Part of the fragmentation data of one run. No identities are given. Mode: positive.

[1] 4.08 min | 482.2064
[339.254,999] | [409.120,841] | [416.116,768] | [92.927,768]
[305.312,762] | [319.730,740] | [158.061,684] | [159.080,671]

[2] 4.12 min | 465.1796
[433.099,999] | [387.121,638] | [409.054,543] | [331.109,54]
[377.064,30]

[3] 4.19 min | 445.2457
[427.253,999] | [428.998,939] | [409.285,370] | [387.057,232]
[399.381,190] | [385.177,157] | [436.918,146] | [371.173,144]
[347.084,130] | [301.222,90]

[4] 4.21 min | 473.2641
[409.076,999] | [455.246,643] | [437.279,340] | [417.092,263]
[371.139,231] | [410.085,188] | [413.276,147] | [419.402,133]
[454.396,123] | [456.327,120]

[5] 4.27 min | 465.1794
[433.081,999] | [387.098,640] | [409.013,504] | [331.065,38]
[377.036,31]

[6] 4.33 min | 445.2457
[429.126,999] | [427.407,470] | [417.496,298] | [426.351,220]
[333.218,214] | [388.268,207] | [355.392,180] | [399.381,146]
[385.284,140] | [293.177,131]

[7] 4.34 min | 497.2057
[419.239,999] | [465.192,578] | [401.245,453] | [479.197,255]
[447.174,245] | [197.023,122] | [440.156,103] | [441.144,78]
[466.180,59] | [418.432,48]

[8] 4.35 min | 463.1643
[407.102,999] | [463.165,297] | [351.040,168] | [275.008,97]

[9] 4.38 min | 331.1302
[274.989,999] | [174.924,605] | [230.994,415] | [83.006,77]
[226.960,76] | [180.968,57] | [101.053,40] | [301.141,24]

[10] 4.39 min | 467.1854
[434.103,999] | [435.086,821] | [388.147,639] | [389.132,492]
[410.043,248] | [411.063,188] | [433.197,134] | [387.203,117]
[409.059,66] | [332.074,45]

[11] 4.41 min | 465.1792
[433.096,999] | [387.132,646] | [409.085,256] | [331.108,48]
[377.049,24]

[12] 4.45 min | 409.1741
[377.049,999] | [331.086,641] | [353.153,89] | [391.282,48]
[352.068,45] | [351.110,24] | [245.206,20]

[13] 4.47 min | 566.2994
[465.140,999] | [548.184,347] | [549.180,301] | [533.341,109]
[498.135,100] | [506.238,87] | [507.110,86] | [466.211,85]
[534.153,85] | [525.002,78]

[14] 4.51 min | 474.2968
[387.138,999] | [455.426,110] | [457.283,75] | [456.346,71]
[437.395,47] | [415.052,39] | [413.848,36] | [439.318,34]
[438.340,33] | [331.193,31]

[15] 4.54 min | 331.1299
[275.050,999] | [174.967,637] | [231.027,404] | [83.049,86]
[227.026,76] | [180.978,56] | [101.030,29] | [313.192,23]

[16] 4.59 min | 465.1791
[433.132,999] | [387.177,632] | [409.086,308] | [331.139,38]
[377.065,31] | [386.268,20]

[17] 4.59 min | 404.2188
[387.323,999] | [386.361,606] | [349.023,242] | [306.185,226]
[375.393,143] | [381.170,116] | [348.062,108] | [111.016,107]
[351.066,101] | [382.326,99]

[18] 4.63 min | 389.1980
[333.136,999] | [332.134,325] | [389.198,163] | [277.073,71]
[175.015,61] | [176.019,38] | [233.084,36] | [276.072,34]
[231.079,33] | [232.082,32]

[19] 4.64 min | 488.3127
[102.128,999] | [443.151,93] | [425.140,70] | [376.175,24]

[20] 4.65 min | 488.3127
[102.044,999] | [432.136,482] | [425.158,233] | [431.194,178]
[471.319,173] | [470.249,172] | [443.342,62] | [387.213,58]
[430.328,58] | [429.196,45]

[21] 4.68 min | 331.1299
[275.117,999] | [174.991,700] | [231.084,366] | [227.051,100]
[181.020,81] | [83.080,79] | [101.073,56] | [276.030,32]
[313.214,30] | [301.159,24]

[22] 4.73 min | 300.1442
[283.113,999] | [300.143,489] | [282.102,413] | [242.159,149]
[264.220,143] | [202.011,121] | [239.103,119] | [183.114,117]
[254.111,95] | [258.078,91]

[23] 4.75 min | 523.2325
[460.819,999] | [442.811,652] | [463.163,338] | [362.841,274]
[433.158,248] | [409.170,245] | [355.218,196] | [385.293,193]
[344.428,174] | [465.221,173]

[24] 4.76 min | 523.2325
[465.188,999] | [505.380,148] | [504.567,146] | [348.360,130]
[463.227,118] | [479.074,57] | [347.225,55] | [464.354,49]
[349.303,44] | [403.195,41]

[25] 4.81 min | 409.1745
[377.099,999] | [391.306,834] | [331.134,454] | [390.347,204]
[349.093,186] | [392.311,134] | [363.204,109] | [373.162,91]
[367.044,72] | [351.139,71]

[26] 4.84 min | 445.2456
[445.245,999] | [300.145,262] | [145.105,197] | [284.872,184]
[343.135,124] | [108.915,115] | [226.031,114] | [179.001,111]
[364.840,108] | [90.025,98]

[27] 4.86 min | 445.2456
[427.169,999] | [429.022,360] | [332.998,294] | [409.290,260]
[436.748,192] | [428.329,175] | [343.052,144] | [387.112,142]
[403.030,90] | [391.143,81]

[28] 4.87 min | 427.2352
[328.834,999] | [306.851,127] | [226.886,106] | [237.058,46]
[230.856,44] | [196.239,44] | [117.865,38] | [370.021,37]
[105.866,35]

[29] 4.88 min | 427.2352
[269.153,999] | [409.192,661] | [328.823,264] | [410.176,261]
[287.147,202] | [110.982,131] | [129.053,114] | [381.306,103]
[367.231,99] | [391.207,98]

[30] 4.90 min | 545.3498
[527.299,999] | [485.113,719] | [450.095,558] | [489.221,471]
[423.433,235] | [487.194,235] | [528.329,232] | [509.273,227]
[394.142,211] | [486.260,208]

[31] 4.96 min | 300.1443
[283.171,999] | [282.239,474] | [254.159,248] | [165.071,105]
[224.232,99] | [244.120,98] | [242.149,89] | [168.129,86]
[100.088,68] | [278.319,61]

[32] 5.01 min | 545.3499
[450.148,999] | [394.083,680] | [527.457,364] | [393.096,362]
[489.182,329] | [449.120,256] | [513.416,165] | [528.505,157]
[509.207,157] | [486.557,137]

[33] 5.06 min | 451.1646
[395.114,999] | [387.164,655] | [433.160,558] | [394.167,96]
[331.160,56] | [432.482,25] | [377.088,24] | [393.210,24]

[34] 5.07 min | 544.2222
[449.054,999] | [393.012,466] | [488.056,184] | [527.211,136]
[526.285,120] | [507.932,45] | [445.963,39] | [471.152,35]
[525.605,34] | [481.144,28]

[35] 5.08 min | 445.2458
[445.243,999] | [300.144,232] | [343.131,125] | [220.974,124]
[145.104,108] | [301.143,89] | [385.176,77] | [341.021,75]
[284.869,75] | [409.312,53]

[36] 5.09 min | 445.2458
[427.184,999] | [429.030,962] | [409.365,566] | [385.236,293]
[333.072,269] | [399.228,255] | [387.126,194] | [257.257,162]
[220.976,153] | [445.246,135]

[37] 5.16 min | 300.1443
[283.156,999] | [282.349,887] | [240.140,299] | [244.205,228]
[168.057,130] | [195.241,126] | [259.156,110] | [73.085,94]
[263.883,93] | [237.140,89]

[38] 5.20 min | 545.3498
[361.271,999] | [529.345,873] | [528.311,283] | [538.026,100]
[486.310,95] | [487.286,84] | [483.237,77] | [284.894,71]
[490.031,67] | [488.441,62]

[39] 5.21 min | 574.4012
[409.381,999] | [431.232,892] | [234.958,872] | [493.734,860]
[201.077,850] | [289.812,805] | [491.486,791] | [177.062,784]
[442.264,766] | [207.021,725]

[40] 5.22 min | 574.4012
[556.274,999] | [565.297,877] | [557.319,768] | [555.377,669]
[487.237,400] | [489.550,353] | [477.232,280] | [539.260,253]
[514.988,210] | [525.221,203]

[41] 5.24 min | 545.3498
[536.299,999] | [527.676,605] | [357.176,350] | [526.868,317]
[513.515,268] | [487.262,241] | [383.918,219] | [253.101,218]
[322.359,209] | [509.306,190]

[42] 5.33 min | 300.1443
[282.031,999] | [283.059,751] | [243.076,164] | [200.023,160]
[272.209,128] | [168.057,121] | [284.098,105] | [97.064,81]
[200.960,77] | [238.190,69]

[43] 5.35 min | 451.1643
[395.065,999] | [433.158,159] | [387.060,158] | [442.731,132]
[394.202,24]

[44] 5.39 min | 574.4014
[556.352,999] | [565.127,833] | [557.350,620] | [555.561,494]
[527.546,300] | [539.211,289] | [517.305,175] | [542.447,171]
[487.303,166] | [558.461,152]

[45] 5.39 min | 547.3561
[284.870,999] | [306.851,581] | [386.818,344] | [234.907,221]
[133.085,184] | [432.237,161] | [444.965,141] | [160.878,115]
[536.108,112] | [239.728,110]

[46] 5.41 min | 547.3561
[529.227,999] | [530.258,817] | [487.215,556] | [448.935,224]
[538.721,192] | [284.853,116] | [459.139,110] | [403.236,107]
[505.005,100] | [515.209,99]

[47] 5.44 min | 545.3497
[527.112,999] | [485.268,982] | [527.958,511] | [507.610,447]
[470.258,390] | [513.433,340] | [373.263,318] | [487.305,293]
[477.505,290] | [509.266,264]

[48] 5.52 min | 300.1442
[283.222,999] | [282.346,752] | [258.110,182] | [98.101,156]
[165.210,139] | [265.095,137] | [257.270,131] | [256.028,126]
[159.172,105] | [199.105,95]

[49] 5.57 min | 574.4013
[556.374,999] | [557.338,709] | [487.314,526] | [555.475,513]
[565.768,468] | [489.147,352] | [527.200,268] | [369.179,195]
[488.398,193] | [538.335,191]

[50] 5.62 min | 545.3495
[527.368,999] | [485.127,503] | [487.189,393] | [325.097,382]
[447.096,381] | [192.906,304] | [501.203,197] | [267.018,188]
[385.300,172] | [513.516,156]

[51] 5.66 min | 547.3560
[530.269,999] | [529.229,838] | [487.241,613] | [488.333,220]
[511.327,167] | [449.069,165] | [489.359,141] | [411.182,116]
[501.385,106] | [538.564,92]

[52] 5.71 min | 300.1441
[283.184,999] | [282.254,914] | [254.041,776] | [200.135,337]
[259.075,309] | [264.261,309] | [241.093,245] | [106.085,222]
[225.171,193] | [97.136,183]

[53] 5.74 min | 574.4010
[556.464,999] | [487.196,395] | [557.441,301] | [488.202,243]
[539.119,239] | [555.335,207] | [415.215,136] | [318.089,124]
[476.298,120] | [542.626,117]

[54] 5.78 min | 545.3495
[413.281,999] | [527.376,817] | [498.819,675] | [447.278,398]
[442.252,366] | [478.142,242] | [332.084,190] | [386.304,145]
[379.034,144] | [461.279,144]

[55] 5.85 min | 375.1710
[319.109,999] | [375.172,649] | [263.047,449]

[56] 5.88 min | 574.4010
[556.440,999] | [452.318,689] | [557.335,542] | [451.376,439]
[555.495,328] | [487.349,293] | [541.399,254] | [444.210,229]
[420.291,212] | [488.246,204]

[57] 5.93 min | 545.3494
[526.379,999] | [527.334,540] | [255.124,506] | [318.839,366]
[485.129,335] | [525.339,289] | [460.240,258] | [357.198,247]
[343.156,238] | [483.198,215]

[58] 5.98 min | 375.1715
[319.110,999] | [375.173,658] | [263.047,450]

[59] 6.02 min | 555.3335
[537.342,999] | [313.333,250] | [457.090,172] | [538.374,168]
[499.239,92] | [546.912,87] | [497.034,79] | [487.223,73]
[519.462,66] | [495.101,62]

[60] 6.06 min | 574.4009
[556.458,999] | [487.388,960] | [555.516,869] | [488.416,747]
[539.343,693] | [557.330,558] | [406.250,448] | [445.386,414]
[481.550,413] | [411.288,409]

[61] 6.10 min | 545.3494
[527.324,999] | [279.350,579] | [509.243,496] | [184.169,451]
[513.224,445] | [485.537,326] | [401.180,319] | [439.087,289]
[457.194,275] | [373.301,259]

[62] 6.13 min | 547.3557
[529.328,999] | [530.320,941] | [487.102,395] | [538.843,198]
[479.247,153] | [511.389,143] | [515.445,122] | [488.151,107]
[184.019,94] | [503.241,83]

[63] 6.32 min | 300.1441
[283.346,999] | [264.260,250] | [240.173,206] | [212.205,128]
[169.193,111] | [183.036,82] | [277.221,79] | [272.290,76]
[126.125,76] | [265.176,75]

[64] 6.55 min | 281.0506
[263.150,999] | [207.088,482] | [205.960,312] | [235.255,293]
[245.209,253] | [239.173,179] | [220.173,168] | [123.076,149]
[149.920,146] | [205.236,121]

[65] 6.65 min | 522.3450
[184.073,999] | [185.077,373] | [186.078,262] | [504.336,35]
[104.107,33] | [458.408,32] | [522.347,27] | [486.404,22]

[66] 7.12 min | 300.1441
[283.171,999] | [282.328,595] | [265.259,163] | [186.103,159]
[169.204,129] | [142.092,117] | [268.283,111] | [212.257,108]
[264.225,101] | [242.253,96]

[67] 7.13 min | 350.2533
[171.120,999] | [143.089,148] | [115.094,134] | [350.253,92]
[133.104,80] | [218.157,79] | [135.084,46] | [117.073,31]
[144.120,22]

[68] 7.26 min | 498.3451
[480.315,999] | [184.044,898] | [185.031,383] | [479.340,297]
[186.034,266] | [478.338,56]

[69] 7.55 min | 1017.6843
[184.073,999] | [496.340,276] | [104.107,159] | [522.356,66]
[478.330,44] | [125.000,28]

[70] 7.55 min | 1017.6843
[496.244,999] | [522.285,964] | [625.393,294] | [478.248,179]
[504.265,135] | [510.293,80] | [679.386,62] | [536.280,57]
[521.393,33] | [958.527,27]

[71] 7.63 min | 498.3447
[480.290,999] | [479.339,369] | [183.988,229] | [184.977,110]
[104.033,68] | [186.012,66] | [478.303,45] | [105.010,24]

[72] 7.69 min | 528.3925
[184.073,999] | [104.107,430] | [510.386,117] | [429.986,43]
[433.222,39] | [94.971,37] | [277.135,37] | [490.189,36]
[278.703,35]

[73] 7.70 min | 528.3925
[511.303,999] | [183.977,204] | [510.310,110] | [528.394,57]

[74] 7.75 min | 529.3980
[184.073,999] | [104.107,399] | [185.077,216] | [512.392,122]
[105.110,91] | [347.336,23]

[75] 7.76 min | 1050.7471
[184.073,999] | [104.107,567] | [529.400,524] | [522.356,513]
[511.389,100] | [504.346,94] | [125.000,34] | [258.110,33]
[523.358,26]

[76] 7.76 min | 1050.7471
[529.341,999] | [522.309,956] | [625.407,249] | [632.436,241]
[511.375,165] | [504.317,156] | [536.340,60] | [543.378,59]

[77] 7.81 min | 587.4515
[529.428,999] | [555.850,172] | [569.404,123] | [587.449,111]
[544.374,102] | [556.516,85] | [551.495,77] | [463.374,69]
[545.201,44] | [527.402,31]

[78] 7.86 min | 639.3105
[583.249,999] | [527.187,287] | [582.246,225] | [639.312,187]
[526.184,129] | [394.090,86] | [395.092,68] | [393.086,50]
[338.027,31] | [471.125,24]

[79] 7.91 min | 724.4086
[638.247,999] | [637.232,714] | [607.027,190] | [659.538,169]
[184.063,153] | [689.453,135] | [668.428,112] | [707.505,102]
[665.345,83] | [416.442,72]

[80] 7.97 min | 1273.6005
[581.244,999] | [637.306,263] | [525.187,213] | [393.087,106]
[337.024,42] | [781.550,30] | [619.460,29] | [469.109,28]
[348.898,26] | [711.959,25]

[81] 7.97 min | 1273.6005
[637.207,999] | [581.147,456] | [525.083,150] | [469.110,37]

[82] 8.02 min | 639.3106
[583.249,999] | [527.186,272] | [582.246,222] | [639.312,165]
[526.184,124] | [395.092,80] | [394.090,78] | [393.087,48]
[338.027,31] | [337.024,27]

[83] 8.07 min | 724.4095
[707.539,999] | [638.379,453] | [574.467,418] | [588.320,384]
[375.700,380] | [664.236,350] | [637.549,348] | [621.131,347]
[626.122,328] | [665.463,279]

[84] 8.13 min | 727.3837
[669.332,999] | [613.269,770] | [369.183,327] | [670.337,181]
[557.206,165] | [614.271,133] | [313.119,56] | [727.382,48]
[184.073,37] | [558.208,27]

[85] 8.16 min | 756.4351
[669.333,999] | [613.270,492] | [756.434,153] | [369.185,138]
[557.198,55] | [184.075,47] | [94.027,36] | [525.159,32]
[191.911,31] | [418.139,31]

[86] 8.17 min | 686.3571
[184.073,999] | [386.211,684] | [401.207,670] | [468.137,325]
[245.094,308] | [230.092,232] | [179.195,181] | [469.095,173]
[455.428,165] | [118.882,153]

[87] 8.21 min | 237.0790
[219.158,999] | [104.079,297] | [218.074,135] | [177.088,111]
[179.086,102] | [131.128,80] | [109.054,75] | [163.188,73]
[123.077,69] | [191.166,44]

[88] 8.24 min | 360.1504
[311.053,999] | [343.199,899] | [342.365,485] | [255.240,166]
[283.063,153] | [304.171,146] | [213.148,139] | [300.268,128]
[285.269,102] | [122.089,85]

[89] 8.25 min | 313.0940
[313.096,999] | [227.040,208] | [226.044,177] | [225.043,150]
[243.035,115] | [242.039,98] | [241.038,80] | [209.029,64]
[224.028,62] | [223.028,57]

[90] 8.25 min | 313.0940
[224.987,999] | [209.080,663] | [223.158,412] | [224.135,361]
[206.967,284] | [242.979,284] | [225.943,201] | [208.202,177]
[227.071,176] | [73.089,170]

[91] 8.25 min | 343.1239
[262.888,999] | [282.244,503] | [240.229,253] | [339.070,238]
[287.057,229] | [188.122,214] | [224.781,202] | [117.923,192]
[337.793,188] | [107.141,183]

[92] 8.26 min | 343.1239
[325.232,999] | [282.201,776] | [240.257,609] | [302.121,513]
[255.063,479] | [187.214,381] | [283.251,268] | [284.967,246]
[297.291,222] | [326.195,218]

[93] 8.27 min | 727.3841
[669.332,999] | [613.270,645] | [369.184,287] | [557.212,182]
[313.121,76] | [281.045,74] | [557.532,67] | [516.100,66]
[348.080,66] | [554.024,66]

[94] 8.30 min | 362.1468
[345.274,999] | [344.337,617] | [313.229,554] | [146.106,327]
[352.683,310] | [239.053,302] | [157.196,235] | [317.360,210]
[264.134,188] | [345.921,177]

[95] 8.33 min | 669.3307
[613.269,999] | [369.183,982] | [557.207,504] | [669.332,492]
[313.120,281] | [181.026,151] | [283.109,103] | [245.094,75]
[501.144,37] | [383.199,33]

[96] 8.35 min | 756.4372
[669.276,999] | [739.374,515] | [747.306,243] | [713.596,173]
[738.599,170] | [671.438,155] | [697.505,135] | [341.900,93]
[635.296,89] | [658.385,89]

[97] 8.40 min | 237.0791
[219.116,999] | [104.078,353] | [179.147,161] | [171.103,151]
[195.210,122] | [209.118,92] | [220.022,85] | [105.133,83]
[155.098,73] | [123.109,65]

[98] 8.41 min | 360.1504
[343.256,999] | [342.208,489] | [300.114,278] | [300.925,246]
[333.218,197] | [324.370,122] | [299.214,116] | [228.170,113]
[255.180,86] | [135.971,72]

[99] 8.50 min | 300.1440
[283.208,999] | [282.182,909] | [212.113,154] | [240.998,120]
[268.284,118] | [168.130,110] | [222.115,87] | [137.023,87]
[264.246,81] | [239.994,74]

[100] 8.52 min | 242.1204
[224.218,999] | [181.908,671] | [225.205,271] | [130.121,255]
[196.206,221] | [205.810,169] | [214.212,150] | [169.191,126]
[161.151,117] | [182.838,114]

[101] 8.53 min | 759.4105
[401.209,999] | [701.358,526] | [184.074,220] | [245.094,97]
[241.062,53] | [371.197,51] | [301.156,31] | [759.412,28]
[661.433,24] | [703.393,21]

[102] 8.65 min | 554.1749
[536.405,999] | [313.165,822] | [296.130,807] | [297.143,802]
[295.082,726] | [537.308,708] | [535.275,660] | [495.290,279]
[522.312,266] | [298.148,238]

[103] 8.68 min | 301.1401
[301.143,999] | [240.232,22] | [106.065,7]

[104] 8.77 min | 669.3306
[369.183,999] | [613.270,991] | [557.208,530] | [669.332,478]
[313.121,295] | [181.026,170] | [283.110,117] | [245.094,75]
[501.145,40] | [383.199,32]

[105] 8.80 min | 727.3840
[669.359,999] | [709.390,571] | [667.521,374] | [642.365,339]
[691.138,270] | [629.282,174] | [607.369,172] | [547.475,157]
[664.131,141] | [668.407,125]

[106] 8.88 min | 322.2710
[322.272,999] | [321.210,905] | [322.214,208] | [321.151,11]
[321.167,11] | [322.172,9] | [321.115,8] | [322.370,7]
[322.144,6] | [321.289,6]

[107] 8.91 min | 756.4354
[669.330,999] | [713.496,361] | [671.449,205] | [738.262,163]
[613.263,158] | [658.483,129] | [756.444,101] | [670.724,91]
[698.329,79] | [696.430,64]

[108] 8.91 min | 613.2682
[313.120,999] | [557.207,674] | [613.269,294] | [369.183,275]
[283.110,132] | [245.094,86] | [181.026,84] | [501.145,80]
[227.047,61] | [189.031,57]

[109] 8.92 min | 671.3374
[615.275,999] | [370.186,572] | [671.335,548] | [614.272,432]
[559.212,419] | [371.188,411] | [369.183,376] | [558.209,271]
[314.123,168] | [181.026,164]

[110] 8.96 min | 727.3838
[669.362,999] | [327.180,510] | [709.461,453] | [667.375,362]
[642.379,293] | [710.341,221] | [423.234,204] | [357.147,185]
[708.663,175] | [666.193,160]

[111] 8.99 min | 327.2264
[309.200,999] | [285.225,529] | [251.047,512] | [239.123,276]
[253.206,223] | [133.016,217] | [269.147,191] | [299.321,166]
[291.200,164] | [281.104,160]

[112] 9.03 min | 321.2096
[303.316,999] | [304.323,178] | [275.235,123] | [261.229,117]
[151.187,115] | [277.203,111] | [123.107,103] | [233.195,99]
[167.043,99] | [289.108,87]

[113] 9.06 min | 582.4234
[526.182,999] | [283.263,354] | [394.088,275] | [337.022,271]
[393.085,204] | [104.107,190] | [338.026,168] | [470.124,159]
[382.768,107] | [174.819,92]

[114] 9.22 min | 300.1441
[283.269,999] | [282.244,711] | [254.277,145] | [241.245,133]
[240.175,110] | [258.228,94] | [202.046,89] | [223.193,69]
[218.167,66] | [217.108,51]

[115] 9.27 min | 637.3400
[637.343,999] | [353.188,946] | [581.290,776] | [581.220,254]
[525.228,184] | [165.031,126] | [525.165,120] | [297.125,112]
[393.087,86] | [241.063,70]

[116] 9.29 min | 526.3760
[508.353,999] | [465.245,754] | [184.048,148] | [509.377,136]
[185.007,62] | [186.028,44] | [526.369,35] | [506.311,34]
[327.213,33] | [168.036,24]

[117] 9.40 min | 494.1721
[476.343,999] | [475.342,306] | [434.333,146] | [477.367,131]
[409.099,96] | [281.219,84] | [436.263,78] | [448.396,71]
[450.270,67] | [485.581,63]

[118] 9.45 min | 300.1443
[283.097,999] | [282.292,703] | [239.971,564] | [241.067,191]
[200.055,187] | [229.087,185] | [242.274,174] | [168.031,142]
[218.080,140] | [272.177,123]

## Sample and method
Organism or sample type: Homo sapiens
MS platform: LTQ Velos ETD
Study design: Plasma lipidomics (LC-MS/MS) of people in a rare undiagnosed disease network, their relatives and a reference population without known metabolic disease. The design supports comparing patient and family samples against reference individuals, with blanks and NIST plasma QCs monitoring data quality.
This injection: material: blood plasma; method: LC-MS/MS lipidomics positive mode; clinical group: undiagnosed disease network participant (proband or relative)
Data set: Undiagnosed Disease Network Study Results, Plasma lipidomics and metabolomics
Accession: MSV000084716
